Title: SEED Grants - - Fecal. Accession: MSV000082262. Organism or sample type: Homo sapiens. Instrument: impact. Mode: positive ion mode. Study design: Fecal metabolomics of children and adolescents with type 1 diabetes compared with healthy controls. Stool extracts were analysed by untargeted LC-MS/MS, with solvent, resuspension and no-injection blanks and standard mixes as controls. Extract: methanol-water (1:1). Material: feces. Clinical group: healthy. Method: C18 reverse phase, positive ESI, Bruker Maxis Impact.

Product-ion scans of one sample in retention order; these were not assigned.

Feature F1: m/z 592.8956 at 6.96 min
+++, over 50%	133.090 89.062 589.409 590.412 247.213
++, 15 to 50%	177.118 121.069 291.241 144.081 451.242 407.214 149.101 147.084 165.096

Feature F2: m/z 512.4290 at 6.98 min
+++, over 50%	133.089 89.062
++, 15 to 50%	495.404 177.118 509.358 510.362 327.210
+, up to 15%	496.407 85.104 339.297 221.147 169.200 71.088 134.092

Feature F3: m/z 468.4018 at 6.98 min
+++, over 50%	133.089 89.063
++, 15 to 50%	177.115 283.182 465.331 451.375 155.014 85.103
+, up to 15%	447.231 466.329 109.103 134.094 125.099 71.088

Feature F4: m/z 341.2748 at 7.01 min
+++, over 50%	341.276
++, 15 to 50%	163.080 105.036
+, up to 15%	264.275 339.229 81.069 119.087 123.121 107.088 109.105 95.090 135.116 139.114 91.056

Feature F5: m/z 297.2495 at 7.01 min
+++, over 50%	183.143
++, 15 to 50%	169.163 95.087 153.131 93.072 135.120 109.103 121.104 251.244 107.087
+, up to 15%	81.073 184.147 83.088 147.121

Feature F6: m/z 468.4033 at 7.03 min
+++, over 50%	133.090
++, 15 to 50%	89.063 177.118 283.184 413.190 465.322
+, up to 15%	85.103 451.375 466.352 71.088 119.089 155.016 367.185 178.121

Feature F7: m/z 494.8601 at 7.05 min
+++, over 50%	241.225 133.091 155.017
++, 15 to 50%	89.063 177.119 98.988 481.394 493.328 242.230
+, up to 15%	144.083 166.097 85.104 492.355 124.088

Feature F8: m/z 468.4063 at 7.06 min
+++, over 50%	133.091 89.063
++, 15 to 50%	177.120 465.329 283.184 413.191 85.105
+, up to 15%	466.337 71.089 451.379 90.067 367.188 123.085 221.148

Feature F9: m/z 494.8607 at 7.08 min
+++, over 50%	479.382 241.226 133.091 155.016 89.063
++, 15 to 50%	177.118 98.988 480.379 493.331 165.097
+, up to 15%	144.083 289.171 242.230 221.147

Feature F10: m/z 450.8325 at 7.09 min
+++, over 50%	241.225
++, 15 to 50%	89.063 449.304 151.081 133.092 177.117 85.105 242.231 71.088
+, up to 15%	430.349 448.359 251.090 191.114 277.108

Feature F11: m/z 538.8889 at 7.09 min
+++, over 50%	133.091 241.226 497.392 177.119 537.363 89.063
++, 15 to 50%	479.380 536.342 144.083 498.396
+, up to 15%	85.105 289.172 221.147 242.229

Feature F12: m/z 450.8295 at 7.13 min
+++, over 50%	133.090 89.063
++, 15 to 50%	177.118 241.224 449.300 432.325 85.105 289.172 87.047
+, up to 15%	151.079 251.087 71.088 428.281 414.318

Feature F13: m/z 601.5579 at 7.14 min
+++, over 50%	283.272 381.106 265.261 233.086 479.184 247.250
++, 15 to 50%	133.090 89.062 284.276 266.265 177.118 382.109 153.133 139.116

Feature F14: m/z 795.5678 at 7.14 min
+++, over 50%	795.568
+, up to 15%	133.090 793.552 792.618 355.274 89.063 177.117

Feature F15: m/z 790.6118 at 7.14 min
+++, over 50%	133.090 790.612 177.118
++, 15 to 50%	89.063 773.585 221.145
+, up to 15%	774.588 315.299 113.136 117.095 85.104 271.273 265.174 127.152

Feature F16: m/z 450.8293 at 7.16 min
+++, over 50%	133.090 89.063 177.118
++, 15 to 50%	333.202 144.082 241.225 221.145 85.104 375.211 449.299
+, up to 15%	120.085 428.288 432.327 277.105

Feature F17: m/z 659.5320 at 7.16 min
+++, over 50%	133.090 177.118
++, 15 to 50%	89.063 641.502
+, up to 15%	459.294 221.145 659.533 85.104 642.506 315.300 127.152 113.136 117.095 134.094

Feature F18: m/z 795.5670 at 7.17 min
+++, over 50%	795.567
+, up to 15%	133.090 792.619 177.118 355.276 89.062 793.546

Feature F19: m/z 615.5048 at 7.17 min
+++, over 50%	133.090
++, 15 to 50%	89.063 177.118 597.474 415.267
+, up to 15%	221.145 85.104 598.477 127.152 315.299 615.505 117.095 113.136 134.094

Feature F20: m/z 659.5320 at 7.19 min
+++, over 50%	133.090
++, 15 to 50%	177.118 89.063 641.502
+, up to 15%	459.294 221.146 659.534 85.104 642.506 315.299 113.136 271.272 127.152 134.093

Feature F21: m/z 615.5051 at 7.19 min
+++, over 50%	133.090
++, 15 to 50%	177.118 89.063 597.475 415.266
+, up to 15%	85.104 221.145 598.479 615.506 113.136 315.300 134.094 127.152 271.272

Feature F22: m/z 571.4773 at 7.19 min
+++, over 50%	133.090 89.063
++, 15 to 50%	177.118 553.447 371.239
+, up to 15%	85.104 221.145 554.450 127.152 113.136 327.213 315.299 71.088 134.093

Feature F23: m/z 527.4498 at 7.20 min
+++, over 50%	133.090 89.063
++, 15 to 50%	177.118 327.211 509.421 85.104
+, up to 15%	71.088 221.145 510.426 127.152 283.185 134.094 113.136 315.299

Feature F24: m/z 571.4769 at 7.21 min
+++, over 50%	133.090 89.063
++, 15 to 50%	177.118 553.447 371.239
+, up to 15%	85.104 221.146 554.450 113.136 315.298 134.094 283.184 127.152 327.212

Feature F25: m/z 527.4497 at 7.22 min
+++, over 50%	133.090 89.063
++, 15 to 50%	177.118 327.211 509.420 85.104
+, up to 15%	221.144 510.424 71.088 113.136 239.158 283.185 127.152 134.094

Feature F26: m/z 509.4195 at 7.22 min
+++, over 50%	133.090 89.063
++, 15 to 50%	177.117 507.342 85.104
+, up to 15%	71.089 184.080 333.201 377.227 104.111 289.169 327.212 283.183 134.094

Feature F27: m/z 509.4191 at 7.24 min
+++, over 50%	133.090 89.063
++, 15 to 50%	177.117 85.104
+, up to 15%	507.342 104.110 333.201 184.079 327.212 289.171 283.183 495.406 71.089 221.146

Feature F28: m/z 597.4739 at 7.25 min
+++, over 50%	133.090 89.063
++, 15 to 50%	177.118 85.104
+, up to 15%	270.324 134.095 221.144 299.269 415.265 113.136 117.095 71.088 111.120 595.403

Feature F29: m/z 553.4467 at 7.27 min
+++, over 50%	133.090 89.063
++, 15 to 50%	177.118 85.104
+, up to 15%	371.238 134.094 221.145 127.152 551.373 71.088 327.211 113.136 99.121 183.217

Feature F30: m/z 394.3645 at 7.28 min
+++, over 50%	133.091 89.063 195.128
++, 15 to 50%	377.337 177.117 151.101 71.088 85.104
+, up to 15%	245.166 392.293 371.200 196.134 378.340 145.106

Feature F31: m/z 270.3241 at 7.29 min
+++, over 50%	270.324
++, 15 to 50%	85.104
+, up to 15%	71.088 158.160 163.035 251.091 161.072

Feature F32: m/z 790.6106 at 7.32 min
+++, over 50%	133.090 790.611 177.117 89.063
++, 15 to 50%	773.584 183.216
+, up to 15%	221.145 271.272 774.587 85.104 117.095 127.152 315.299 113.136

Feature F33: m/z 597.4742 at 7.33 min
+++, over 50%	133.090 89.063
++, 15 to 50%	177.117 85.104
+, up to 15%	227.135 183.216 134.094 221.146 299.266 415.264 594.414 71.088 117.095 595.414

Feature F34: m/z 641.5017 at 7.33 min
+++, over 50%	133.090 89.063
++, 15 to 50%	177.118 85.104
+, up to 15%	183.216 325.206 337.115 113.136 221.145 134.093 270.324 127.153 117.095 638.432

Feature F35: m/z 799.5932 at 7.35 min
+++, over 50%	355.274
++, 15 to 50%	356.277 796.570
+, up to 15%	373.285 795.567 727.550 797.574 728.554 337.262 709.539 745.562 357.282 245.161 374.289

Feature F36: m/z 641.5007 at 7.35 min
+++, over 50%	133.090 89.062
++, 15 to 50%	177.118 325.209
+, up to 15%	85.104 337.114 183.216 134.093 117.095 127.151 221.145 113.136 71.089 99.120

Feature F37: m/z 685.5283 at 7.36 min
+++, over 50%	133.090 89.062
++, 15 to 50%	177.118 183.216
+, up to 15%	85.104 619.457 682.461 117.094 221.145 113.136 355.287 134.093 270.323 178.120

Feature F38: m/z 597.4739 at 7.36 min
+++, over 50%	133.090 89.062
++, 15 to 50%	177.118
+, up to 15%	85.104 183.216 134.092 127.152 221.145 227.245 227.134 113.135 71.089 117.095 415.267

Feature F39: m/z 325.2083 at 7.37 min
+++, over 50%	325.209
+, up to 15%	269.146 186.228 184.211

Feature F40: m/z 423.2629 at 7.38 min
+++, over 50%	180.995
++, 15 to 50%	152.999 162.984 199.006
+, up to 15%	134.988 181.999 237.060

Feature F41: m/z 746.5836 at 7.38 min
+++, over 50%	445.246
++, 15 to 50%	133.090 177.117 89.063 446.250 746.584
+, up to 15%	183.217 729.557 389.182 221.145 730.561 271.271 315.300 117.094

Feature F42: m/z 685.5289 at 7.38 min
+++, over 50%	133.090 89.063
++, 15 to 50%	177.118 619.458 445.246 183.217
+, up to 15%	682.461 85.104 683.463 113.136 134.094 221.144 117.094 315.297

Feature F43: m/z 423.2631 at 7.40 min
+++, over 50%	180.995
++, 15 to 50%	152.999 162.984
+, up to 15%	199.006 134.988 181.999 237.060

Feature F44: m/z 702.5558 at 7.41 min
+++, over 50%	133.090 89.062 177.118
++, 15 to 50%	702.555 685.528 183.216
+, up to 15%	221.145 503.321 85.104 686.531 315.299 117.094 271.272 113.136

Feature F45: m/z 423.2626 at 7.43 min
+++, over 50%	180.995
++, 15 to 50%	152.999 162.984 199.006
+, up to 15%	134.988 181.998 237.059 89.062 133.089

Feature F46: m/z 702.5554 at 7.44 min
+++, over 50%	133.090 177.118 89.063
++, 15 to 50%	702.556 685.530 183.216 221.145
+, up to 15%	503.320 271.271 686.533 315.298 85.104 134.094 117.094

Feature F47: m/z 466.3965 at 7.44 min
+++, over 50%	89.062 133.090
++, 15 to 50%	177.117 85.104
+, up to 15%	71.088 283.183 463.316 239.157 180.997 134.095 183.216 97.105 113.136 87.047

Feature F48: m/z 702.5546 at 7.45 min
+++, over 50%	133.090 89.062 177.117
++, 15 to 50%	702.555 685.528 183.216
+, up to 15%	221.145 686.533 271.271 503.320 85.103 134.093 315.298 117.094

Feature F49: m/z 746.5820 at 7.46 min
+++, over 50%	133.090 177.118
++, 15 to 50%	89.062 746.582 729.555 183.216
+, up to 15%	221.145 85.104 730.560 315.298 271.270 117.094 547.347 113.135

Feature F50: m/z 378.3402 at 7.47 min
+++, over 50%	89.062 133.089
++, 15 to 50%	85.105 195.128 71.088
+, up to 15%	90.067 134.094 123.118 177.116 151.103 145.104 159.123 196.133 86.108

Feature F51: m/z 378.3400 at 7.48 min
+++, over 50%	89.063 133.089 195.129
++, 15 to 50%	71.088 85.104
+, up to 15%	177.119 151.100 107.073 90.066 111.118 113.137 137.058 358.290 159.126

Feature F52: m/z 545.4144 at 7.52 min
+++, over 50%	545.415
+, up to 15%	543.399 487.372 227.137

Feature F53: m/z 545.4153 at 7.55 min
+++, over 50%	545.415
+, up to 15%	543.398 133.090 89.062

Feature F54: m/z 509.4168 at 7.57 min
+++, over 50%	89.062 133.089
++, 15 to 50%	177.117 507.372 369.363 507.345 142.030 283.181 465.390
+, up to 15%	135.119 239.154 85.104 121.103 109.105

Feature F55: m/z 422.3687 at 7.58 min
+++, over 50%	89.062 133.089
++, 15 to 50%	239.155 85.104 177.117 180.995
+, up to 15%	195.127 71.089 162.981 152.998 90.066 134.094 127.150 97.067

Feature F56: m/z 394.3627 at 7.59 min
+++, over 50%	133.089 89.062 195.128
++, 15 to 50%	177.117 85.102
+, up to 15%	151.100 71.089 107.073 377.336 196.131 134.091 99.121 90.066 121.102

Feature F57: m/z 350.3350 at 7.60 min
+++, over 50%	89.063 151.101
++, 15 to 50%	85.104
+, up to 15%	133.089 107.071 71.089 152.106 348.269 348.297 347.736 147.120

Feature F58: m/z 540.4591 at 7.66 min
+++, over 50%	133.089 89.062
++, 15 to 50%	177.117 327.209 523.431 85.104 537.384
+, up to 15%	538.390 221.143 197.232 239.154 524.437 328.212 283.184

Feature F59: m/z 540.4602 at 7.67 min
+++, over 50%	133.089 89.062
++, 15 to 50%	177.117 327.212 537.386 523.433
+, up to 15%	85.103 540.460 538.387 197.232 134.092 90.066 221.143 141.168

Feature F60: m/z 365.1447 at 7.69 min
+++, over 50%	363.381 365.144
+, up to 15%	363.296 109.107 151.104 85.104 89.060 243.109

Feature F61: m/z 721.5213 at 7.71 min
+++, over 50%	721.523
+, up to 15%	719.464 718.500 133.088 718.435

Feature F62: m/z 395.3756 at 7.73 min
+++, over 50%	145.104 159.121 395.376
++, 15 to 50%	133.104 147.120 157.105 81.072 173.138 105.072 95.088 117.072 131.089 135.120 199.152

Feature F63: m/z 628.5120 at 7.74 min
+++, over 50%	133.089 177.116
++, 15 to 50%	89.062 628.515 415.263 611.490 197.231 221.143 625.406
+, up to 15%	612.488 85.104 285.286 329.315 113.135

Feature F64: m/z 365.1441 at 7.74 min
+++, over 50%	363.382 365.145
++, 15 to 50%	363.279
+, up to 15%	107.085 306.285 85.102 89.062 215.188

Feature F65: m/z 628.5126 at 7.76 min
+++, over 50%	133.089
++, 15 to 50%	177.116 89.062 415.263 611.485 628.515 625.401
+, up to 15%	197.231 85.103 612.492 141.169 285.287 117.093 626.442

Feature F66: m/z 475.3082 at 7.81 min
+++, over 50%	307.116 363.180 251.053
++, 15 to 50%	364.183 308.120 472.379
+, up to 15%	252.055 419.243 473.382 473.338 147.119 365.184 420.251 309.125

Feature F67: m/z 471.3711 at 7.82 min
+++, over 50%	471.375
++, 15 to 50%	307.116 363.180 251.052
+, up to 15%	419.244 453.348 364.182 469.356 308.120 469.387 368.363 147.121 252.056 311.301

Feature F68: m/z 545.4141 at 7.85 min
+++, over 50%	545.414
+, up to 15%	543.368 542.380 401.242 117.094 133.091 505.351 165.095 209.120 289.263 447.303 167.109 389.260 89.062

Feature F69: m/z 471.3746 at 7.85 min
+++, over 50%	471.375 307.117
++, 15 to 50%	363.179 251.053
+, up to 15%	368.361 469.381 364.185 308.121 419.244 468.448 469.459 311.300 147.120 252.054

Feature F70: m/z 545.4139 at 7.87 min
+++, over 50%	545.414
+, up to 15%	150.131 543.367 542.428 133.088 542.391 289.256 121.068 524.421 505.349 359.216 401.248 165.097 333.286

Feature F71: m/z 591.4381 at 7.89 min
+++, over 50%	411.371 589.441
++, 15 to 50%	412.374
+, up to 15%	413.378 591.443 429.381 393.360

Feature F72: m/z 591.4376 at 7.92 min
+++, over 50%	411.371
++, 15 to 50%	412.375 589.440
+, up to 15%	413.378 429.382 591.444

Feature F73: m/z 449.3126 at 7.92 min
+++, over 50%	449.313
+, up to 15%	447.315 321.246 89.062 133.089 149.061 239.152 177.115 322.250 446.391 105.071 147.119 119.088 323.259

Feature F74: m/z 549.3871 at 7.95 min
+++, over 50%	549.386
++, 15 to 50%	546.416
+, up to 15%	547.372 421.225 545.412 155.072 142.062 337.113 381.197 230.115

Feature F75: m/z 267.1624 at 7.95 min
+++, over 50%	267.164
++, 15 to 50%	249.154
+, up to 15%	265.152 125.062

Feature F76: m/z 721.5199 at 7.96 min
+++, over 50%	721.520
+, up to 15%	719.490 308.301 718.461 519.275 133.089 419.249 289.259 267.163 89.061 227.132 700.522 717.484 563.369

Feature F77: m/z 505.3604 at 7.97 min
+++, over 50%	505.360
++, 15 to 50%	502.391
+, up to 15%	503.393 503.346 337.170 377.203 427.349 186.091 101.062 428.357 199.097 378.204 98.035 215.094

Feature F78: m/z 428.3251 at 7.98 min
+++, over 50%	120.083
++, 15 to 50%	166.090 428.320 381.323
+, up to 15%	340.284 121.085 147.120 167.095 382.325 107.085 119.090 135.120 175.119 103.059

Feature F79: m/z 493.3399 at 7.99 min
+++, over 50%	493.340 491.344
++, 15 to 50%	363.180 307.115 449.312 490.401 441.221 251.053 491.401
+, up to 15%	450.317 364.185 419.244 133.089 89.063

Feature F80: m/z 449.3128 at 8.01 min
+++, over 50%	449.312
+, up to 15%	447.312 321.249 362.265 431.378 405.321 109.103 363.272 133.102 322.253 133.088 239.152 95.085 147.117

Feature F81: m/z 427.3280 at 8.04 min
+++, over 50%	120.085 381.327
++, 15 to 50%	166.089 340.284 133.105 165.096 109.104 382.328 425.327 424.343 95.087 409.325 147.119 107.088

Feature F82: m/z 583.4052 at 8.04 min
+++, over 50%	583.405
+, up to 15%	581.376 117.095 580.402 519.270 175.137 133.089 331.217 563.387 317.173 389.258 447.295 505.341 580.457

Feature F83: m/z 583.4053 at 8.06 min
+++, over 50%	583.406
+, up to 15%	175.136 581.411 117.093 581.371 580.409 317.178 389.263 505.340 519.273 447.303 563.384 331.215 133.089

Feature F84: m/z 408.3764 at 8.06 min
+++, over 50%	133.089 89.062 195.127
++, 15 to 50%	119.088 107.089

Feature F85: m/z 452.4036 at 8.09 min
+++, over 50%	449.329 450.341 417.350 389.344 145.104 89.062 435.367 109.104
++, 15 to 50%	95.086 135.124 81.072 182.088 207.143 394.299

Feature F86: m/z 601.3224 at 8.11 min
+++, over 50%	601.323
++, 15 to 50%	315.104 545.260 527.248
+, up to 15%	259.040 179.072 471.185 499.253 316.108 546.265 528.250 501.270 599.426 443.189

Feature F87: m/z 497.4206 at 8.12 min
+++, over 50%	497.421
+, up to 15%	494.575 495.366 441.226 495.579 442.226 125.099 495.292 494.367 123.120 95.088 121.105 494.331 164.147

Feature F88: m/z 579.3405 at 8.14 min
+++, over 50%	263.000
++, 15 to 50%	180.993 235.005 244.989
+, up to 15%	319.064 264.004 162.983 237.057 216.994 219.010 199.003 152.999 449.201 393.137

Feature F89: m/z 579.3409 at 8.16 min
+++, over 50%	263.001 180.993
++, 15 to 50%	235.005 244.990
+, up to 15%	319.064 162.982 219.010 216.994 264.004 152.998 199.004 237.057 449.203 393.139

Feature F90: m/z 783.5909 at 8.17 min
+++, over 50%	355.270
++, 15 to 50%	357.286 356.274
+, up to 15%	358.289 373.282 729.559 711.550 337.260 730.564 374.285 245.158 247.175 712.552 339.274

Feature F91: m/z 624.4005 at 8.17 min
+++, over 50%	622.041
+, up to 15%	540.017 263.001 477.997 558.028 180.994
